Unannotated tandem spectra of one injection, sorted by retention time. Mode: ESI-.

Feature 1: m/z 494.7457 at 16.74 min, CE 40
M/Z:
76.980 358.493 412.799 450.752
norm. int.:
100 45 59 61

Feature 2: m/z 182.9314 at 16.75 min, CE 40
M/Z:
56.996 59.985 60.993 138.941 156.952 182.931
norm. int.:
37 8 64 100 17 22

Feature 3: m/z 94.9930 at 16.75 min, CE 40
M/Z:
76.970 78.959 94.992
norm. int.:
100 15 13

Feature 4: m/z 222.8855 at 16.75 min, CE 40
M/Z:
56.996 59.985 60.993 72.970 74.968 74.994 82.975 140.966 156.940 204.912 222.886
norm. int.:
69 25 3 18 12 4 4 3 3 5 100

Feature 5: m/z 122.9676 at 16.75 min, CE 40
M/Z:
50.955 56.995 78.959 109.088
norm. int.:
58 100 86 65

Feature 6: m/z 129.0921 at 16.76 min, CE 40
M/Z:
54.915 55.780 129.092
norm. int.:
24 27 100

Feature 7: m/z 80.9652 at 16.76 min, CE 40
M/Z:
78.959 80.965
norm. int.:
33 100

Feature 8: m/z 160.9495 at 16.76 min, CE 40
M/Z:
60.993 72.970 116.960
norm. int.:
100 57 15

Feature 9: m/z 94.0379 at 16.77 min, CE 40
M/Z:
72.909 76.970 80.960 94.038
norm. int.:
3 13 4 100

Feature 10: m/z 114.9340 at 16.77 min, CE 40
M/Z:
53.550 97.931 114.934
norm. int.:
6 32 100

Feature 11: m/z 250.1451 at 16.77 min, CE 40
M/Z:
76.980 78.959 216.851 231.874 250.145
norm. int.:
18 100 4 5 39

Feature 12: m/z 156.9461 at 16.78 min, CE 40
M/Z:
78.959 156.946
norm. int.:
100 86

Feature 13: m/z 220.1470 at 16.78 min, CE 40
M/Z:
56.996 59.985 60.993 72.970 82.975 148.053 205.124 220.147
norm. int.:
65 24 4 27 3 7 31 100

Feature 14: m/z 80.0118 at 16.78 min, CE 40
M/Z:
54.587
norm. int.:
100

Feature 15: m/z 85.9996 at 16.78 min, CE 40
M/Z:
83.811 86.000
norm. int.:
18 100

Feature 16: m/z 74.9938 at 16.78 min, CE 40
M/Z:
50.553 59.967 74.990 74.995
norm. int.:
5 62 38 100

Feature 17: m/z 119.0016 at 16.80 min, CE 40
M/Z:
60.993 74.968 86.944 101.924 102.923
norm. int.:
100 34 34 94 94

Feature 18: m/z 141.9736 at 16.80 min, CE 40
M/Z:
58.817 62.225 67.071 109.352
norm. int.:
87 98 91 100

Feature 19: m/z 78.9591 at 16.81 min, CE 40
M/Z:
78.919 78.959
norm. int.:
1 100

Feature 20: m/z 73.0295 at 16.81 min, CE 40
M/Z:
52.237 57.557 71.300 73.030
norm. int.:
5 5 4 100

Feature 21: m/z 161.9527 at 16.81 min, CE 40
M/Z:
60.993 61.988 61.996 72.970 102.043
norm. int.:
59 100 50 66 6

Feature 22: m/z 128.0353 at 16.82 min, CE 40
M/Z:
74.553 128.035
norm. int.:
29 100

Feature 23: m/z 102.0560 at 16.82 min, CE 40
M/Z:
61.988 66.351
norm. int.:
99 100

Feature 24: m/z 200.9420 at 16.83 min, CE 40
M/Z:
56.996 59.933 60.993 78.959 138.942 156.914 156.946 182.930
norm. int.:
19 8 83 20 49 10 100 11

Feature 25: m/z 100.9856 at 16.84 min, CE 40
M/Z:
51.002 56.996 60.993 88.981 96.052
norm. int.:
16 100 31 17 19

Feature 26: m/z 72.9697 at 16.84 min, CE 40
M/Z:
53.242 53.864 53.916 60.793 72.969
norm. int.:
54 60 61 60 100

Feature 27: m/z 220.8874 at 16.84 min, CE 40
M/Z:
56.996 59.985 60.993 72.970 93.034 220.887
norm. int.:
59 22 2 24 3 100

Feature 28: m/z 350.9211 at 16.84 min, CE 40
M/Z:
76.980 78.959 156.946 174.957 306.836
norm. int.:
18 22 77 100 9

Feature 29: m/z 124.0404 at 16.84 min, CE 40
M/Z:
55.172 59.868 61.882 78.959 88.758 98.720 124.040
norm. int.:
29 30 30 40 30 33 100

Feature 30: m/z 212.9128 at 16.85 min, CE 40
M/Z:
78.959 212.913
norm. int.:
100 20

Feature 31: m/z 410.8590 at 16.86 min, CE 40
M/Z:
76.980 78.959 135.826 156.946 174.957 175.131 304.265
norm. int.:
56 39 9 100 99 9 24

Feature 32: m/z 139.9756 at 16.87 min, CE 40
M/Z:
74.415 87.007
norm. int.:
79 100

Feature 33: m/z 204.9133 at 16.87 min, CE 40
M/Z:
56.996 59.985 72.970 82.975 114.964 204.914
norm. int.:
83 20 5 4 3 100

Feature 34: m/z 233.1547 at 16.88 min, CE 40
M/Z:
78.959 104.919 120.077 123.133 133.932 217.846 233.155
norm. int.:
12 3 3 3 3 3 100

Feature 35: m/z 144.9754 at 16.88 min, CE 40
M/Z:
99.820 102.337
norm. int.:
100 95

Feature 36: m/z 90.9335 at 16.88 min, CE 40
M/Z:
59.967 74.991 90.934
norm. int.:
5 100 33

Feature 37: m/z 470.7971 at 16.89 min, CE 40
M/Z:
53.027 72.043 76.980 78.959 148.054 196.939 277.091 470.796
norm. int.:
7 9 25 100 8 11 8 26

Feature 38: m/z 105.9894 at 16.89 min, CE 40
M/Z:
52.860 54.348 59.996
norm. int.:
33 33 100

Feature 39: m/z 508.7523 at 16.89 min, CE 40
M/Z:
55.130 59.289 59.444 70.816 76.980 78.959 99.548 174.475 196.493 267.598 354.789
norm. int.:
8 7 9 8 15 100 8 9 8 9 8

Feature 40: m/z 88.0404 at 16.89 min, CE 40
M/Z:
78.959 80.963 88.041
norm. int.:
100 96 47

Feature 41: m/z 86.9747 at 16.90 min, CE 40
M/Z:
78.959
norm. int.:
100

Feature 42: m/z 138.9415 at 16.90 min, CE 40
M/Z:
56.996 59.011 73.092 109.025 115.920
norm. int.:
100 38 39 60 52

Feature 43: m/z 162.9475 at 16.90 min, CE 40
M/Z:
56.996 60.993 61.988 62.997 72.970 74.968 89.043 118.957 122.968 145.891
norm. int.:
15 85 100 7 7 40 5 12 13 6

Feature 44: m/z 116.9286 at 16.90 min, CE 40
M/Z:
51.243 54.494 68.699 75.258 100.926
norm. int.:
7 6 6 6 100

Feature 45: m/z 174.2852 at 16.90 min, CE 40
M/Z:
78.959 156.946
norm. int.:
42 100

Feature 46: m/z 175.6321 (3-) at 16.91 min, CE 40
M/Z:
78.959 156.946 157.950
norm. int.:
25 9 100

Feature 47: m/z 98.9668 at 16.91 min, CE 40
M/Z:
63.190 69.199 71.741 74.767
norm. int.:
100 91 91 97

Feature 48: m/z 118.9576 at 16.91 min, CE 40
M/Z:
60.993 101.924 102.924
norm. int.:
33 100 91

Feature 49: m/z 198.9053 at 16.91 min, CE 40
M/Z:
60.993 78.959 80.963 154.915 172.925 198.904
norm. int.:
100 24 21 30 7 9

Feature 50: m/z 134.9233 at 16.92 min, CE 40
M/Z:
90.933
norm. int.:
100

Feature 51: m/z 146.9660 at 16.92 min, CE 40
M/Z:
56.639 59.283 61.988 62.284 66.023 66.666 67.554 131.353
norm. int.:
84 78 77 76 86 88 86 100

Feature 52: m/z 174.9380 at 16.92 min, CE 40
M/Z:
78.959 156.946
norm. int.:
42 100

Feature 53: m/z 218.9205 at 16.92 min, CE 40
M/Z:
76.980 78.959 203.145
norm. int.:
7 100 9

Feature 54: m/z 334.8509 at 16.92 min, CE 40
M/Z:
76.980 78.959 290.862 334.853
norm. int.:
100 58 62 26

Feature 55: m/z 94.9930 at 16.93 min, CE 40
M/Z:
76.970 78.959 94.993
norm. int.:
100 17 15

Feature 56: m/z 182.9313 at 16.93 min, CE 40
M/Z:
56.996 60.993 75.046 90.924 138.941 156.952 182.932
norm. int.:
32 72 10 24 100 14 27

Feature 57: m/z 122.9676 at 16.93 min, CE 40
M/Z:
51.171 56.645 56.995 59.004
norm. int.:
100 93 100 93

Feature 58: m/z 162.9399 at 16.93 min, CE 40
M/Z:
56.996 58.999 60.993 61.988 62.997 69.055 72.970 74.968 89.043 118.958 122.968 140.978 143.181 145.891
norm. int.:
26 6 95 100 9 5 9 45 11 7 22 8 6 17

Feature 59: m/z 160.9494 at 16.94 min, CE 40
M/Z:
60.993 72.970 116.960
norm. int.:
100 54 14

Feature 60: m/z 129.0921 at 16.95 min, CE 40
M/Z:
60.039 67.205 75.597 80.985 111.726 129.092
norm. int.:
28 30 31 26 29 100

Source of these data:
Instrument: Thermo Q Exactive HF-X Orbitrap
Preparation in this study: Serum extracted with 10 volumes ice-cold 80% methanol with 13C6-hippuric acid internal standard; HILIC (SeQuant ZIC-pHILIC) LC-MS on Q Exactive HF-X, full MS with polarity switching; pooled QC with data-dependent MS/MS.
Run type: pooled QC
Method: negative ion data-dependent MS/MS
This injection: material: Blood (serum); chromatography: HILIC; SeQuant ZIC- pHILIC (150 x 2.1mm,5um)
Title: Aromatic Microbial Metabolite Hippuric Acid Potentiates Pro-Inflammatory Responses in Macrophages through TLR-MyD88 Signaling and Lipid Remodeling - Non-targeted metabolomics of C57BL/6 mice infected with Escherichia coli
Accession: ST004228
